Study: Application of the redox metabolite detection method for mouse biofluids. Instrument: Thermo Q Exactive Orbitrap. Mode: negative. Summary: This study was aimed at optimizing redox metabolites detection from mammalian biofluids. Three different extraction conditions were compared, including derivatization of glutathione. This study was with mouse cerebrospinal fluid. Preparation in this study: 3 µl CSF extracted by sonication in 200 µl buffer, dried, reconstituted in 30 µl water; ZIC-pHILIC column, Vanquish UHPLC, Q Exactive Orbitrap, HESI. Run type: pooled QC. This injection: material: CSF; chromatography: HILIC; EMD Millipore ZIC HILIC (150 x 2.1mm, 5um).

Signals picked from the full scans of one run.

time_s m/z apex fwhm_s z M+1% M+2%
450 166.044 2.9e4 24 - - -
450 134.047 2.6e4 11 - - -
450 153.092 2.5e4 47 - - -
451 391.033 3.3e4 8 - - -
452 138.986 4.2e5 6 - - -
452 190.094 4.2e5 17 - - -
452 121.030 3.6e5 119 - - -
452 169.992 3.1e5 21 1 5 -
452 229.987 3.0e5 3 - - -
452 88.004 2.8e5 20 - - -
452 396.971 1.9e5 9 - - -
452 350.975 1.3e5 3 - - -
452 96.977 1.2e5 14 - - -
452 308.981 1.1e5 6 1 11 -
452 178.992 1.0e5 9 - - -
452 394.987 8.7e4 5 - - -
452 394.944 6.7e4 6 - - -
452 276.988 6.2e4 6 - - -
452 275.979 5.7e4 6 - - -
452 155.000 5.7e4 6 - - -
452 273.976 4.4e4 6 - - -
452 172.025 4.2e4 36 - - -
452 169.123 3.9e4 106 - - -
452 99.045 3.8e4 103 - - -
452 107.991 3.6e4 26 - - -
452 261.980 3.4e4 5 - - -
452 91.040 3.3e4 83 - - -
452 193.008 2.8e4 17 - - -
452 212.002 2.8e4 14 - - -
452 409.044 2.7e4 3 - - -
452 189.052 2.7e4 32 - - -
452 153.992 2.6e4 6 - - -
452 157.051 2.6e4 47 - - -
452 124.993 2.5e4 8 - - -
452 211.134 2.5e4 18 - - -
452 277.145 2.4e4 14 - - -
453 93.035 1.8e5 119 - - -
453 93.019 5.1e4 9 - - -
453 367.999 4.1e4 14 - - -
453 109.041 3.8e4 93 - - -
453 372.971 3.6e4 6 - - -
453 171.030 3.4e4 26 - - -
453 313.004 2.5e4 8 - - -
453 199.134 2.4e4 12 - - -
453 193.024 2.3e4 8 - - -
454 259.984 3.7e5 6 - - -
454 426.937 3.5e5 3 1 16 12
454 416.947 1.6e5 3 - - -
454 260.993 1.4e5 3 - - -
454 321.985 6.2e4 6 - - -
454 586.993 5.7e4 3 - - -
454 364.991 4.9e4 6 - - -
454 303.975 4.4e4 6 - - -
454 362.994 3.9e4 7 - - -
454 343.967 3.7e4 4 - - -
454 275.013 3.2e4 7 - - -
454 277.996 3.0e4 5 - - -
454 341.975 2.8e4 11 - - -
454 456.940 2.6e4 6 - - -
455 261.062 1.1e5 39 - - -
455 162.041 7.5e4 47 - - -
455 386.035 4.8e4 14 - - -
455 382.063 4.7e4 15 - - -
455 305.000 3.4e4 14 - - -
455 189.091 3.0e4 15 - - -
455 212.018 2.9e4 26 - - -
456 151.997 1.1e5 14 - - -
456 403.061 8.3e4 16 - - -
456 341.833 5.7e4 9 - - -
456 261.025 3.3e4 27 - - -
456 191.989 3.1e4 20 - - -
456 187.061 2.6e4 21 - - -
457 342.045 2.8e4 15 - - -
458 88.004 3.6e5 6 - - -
458 80.917 1.8e5 8 - - -
458 133.087 6.7e4 160 - - -
458 339.835 4.1e4 8 - - -
458 86.025 4.1e4 42 - - -
458 222.765 3.9e4 8 - - -
458 161.046 3.7e4 100 - - -
458 254.933 3.5e4 11 - - -
458 241.145 3.4e4 17 - - -
458 272.089 3.1e4 17 - - -
458 299.044 2.9e4 24 - - -
458 364.053 2.9e4 21 - - -
458 163.077 2.4e4 26 - - -
459 271.960 3.7e4 15 - - -
459 74.991 8.7e4 161 - - -
459 269.962 4.6e4 11 - - -
459 119.050 4.6e4 95 - - -
459 404.045 4.6e4 20 - - -
459 259.046 4.2e4 15 - - -
459 164.981 3.8e4 15 - - -
459 181.992 3.0e4 26 - - -
461 142.917 4.8e4 17 - - -
461 93.019 4.1e4 14 - - -
461 252.935 4.1e4 12 - - -
461 121.041 2.6e4 30 - - -
461 108.004 2.4e4 30 - - -
461 288.957 2.4e4 10 - - -
462 426.938 1.9e5 5 - - -
462 416.947 1.2e5 5 1 17 -
462 428.933 2.8e4 3 - - -
462 80.917 2.4e5 17 - - -
462 78.919 2.1e5 21 - - -
462 191.039 7.7e4 33 1 23 -
462 364.991 7.2e4 3 - - -
462 260.993 6.2e4 6 - - -
462 131.018 5.4e4 24 - - -
462 350.976 5.4e4 8 - - -
462 276.987 4.5e4 9 - - -
462 140.919 4.4e4 15 - - -
462 235.121 4.2e4 8 - - -
462 103.999 4.1e4 74 - - -
462 321.985 3.9e4 6 - - -
462 275.979 3.2e4 9 - - -
462 297.883 3.0e4 5 - - -
462 224.940 2.9e4 6 - - -
462 303.975 2.6e4 7 - - -
462 273.976 2.5e4 7 - - -
462 232.925 2.3e4 9 - - -
464 790.942 2.8e5 8 1 33 -
464 138.986 2.2e5 8 - - -
464 229.987 1.5e5 8 - - -
464 359.024 6.6e4 11 - - -
464 93.001 5.1e4 101 - - -
464 812.924 4.6e4 9 - - -
464 123.902 4.4e4 14 - - -
464 185.007 3.5e4 15 - - -
464 153.992 3.4e4 14 - - -
464 123.009 2.8e4 59 - - -
464 169.098 2.6e4 20 - - -
464 178.815 2.5e4 15 - - -
465 111.020 3.0e4 87 - - -
467 88.004 3.9e5 14 - - -
467 376.050 9.6e4 12 1 19 24
467 362.042 8.3e4 14 - - -
467 362.054 4.5e4 14 - - -
467 249.991 4.0e4 9 - - -
467 344.976 3.1e4 11 - - -
467 178.096 3.0e4 8 - - -
467 111.045 2.7e4 24 - - -
467 305.953 2.5e4 9 - - -
467 167.038 2.4e4 6 - - -
467 207.139 2.4e4 11 - - -
468 363.038 3.1e5 15 1 12 -
468 247.994 8.9e4 9 - - -
468 222.981 8.6e4 17 - - -
468 356.056 6.3e4 14 - - -
468 380.986 5.2e4 14 - - -
468 345.027 4.3e4 9 - - -
468 380.065 4.3e4 8 - - -
468 362.986 3.9e4 11 - - -
468 395.045 3.7e4 20 - - -
468 137.024 3.4e4 20 - - -
468 93.019 3.3e4 6 - - -
468 201.041 3.0e4 18 - - -
468 277.037 2.8e4 19 - - -
468 134.047 2.8e4 15 - - -
468 141.056 2.4e4 20 - - -
470 266.931 5.1e4 14 - - -
470 434.008 3.1e4 8 - - -
470 144.002 3.0e4 15 - - -
470 156.967 2.6e4 8 - - -
471 351.074 3.7e4 12 - - -
471 220.983 2.5e5 18 - - -
471 266.998 1.1e5 17 - - -
471 163.017 9.8e4 15 - - -
471 382.966 4.9e4 13 - - -
471 124.988 4.8e4 30 - - -
471 102.056 4.8e4 110 - - -
471 406.998 4.5e4 15 - - -
471 266.002 3.7e4 11 - - -
471 162.839 3.7e4 11 - - -
471 160.992 3.4e4 11 - - -
471 189.021 3.2e4 11 - - -
471 458.115 2.9e4 6 - - -
471 287.052 2.8e4 6 - - -
471 365.054 2.6e4 12 - - -
471 133.066 2.6e4 38 - - -
471 96.009 2.4e4 18 - - -
471 338.898 2.3e4 5 - - -
471 351.044 2.3e4 11 - - -
473 331.054 1.1e5 14 1 26 -
473 154.999 8.6e4 24 - - -
473 381.049 7.4e4 13 - - -
473 264.933 5.6e4 17 - - -
473 160.962 4.8e4 15 - - -
473 278.942 4.8e4 11 - - -
473 291.053 3.9e4 9 - - -
473 128.983 3.9e4 27 - - -
473 280.939 3.6e4 9 - - -
473 87.020 3.4e4 24 - - -
473 160.842 2.7e4 11 - - -
474 208.986 3.2e5 32 1 8 31
474 369.014 7.7e4 12 - - -
474 359.049 3.6e4 9 - - -
474 150.887 3.1e4 8 - - -
474 336.062 3.1e4 9 - - -
474 221.182 3.0e4 7 - - -
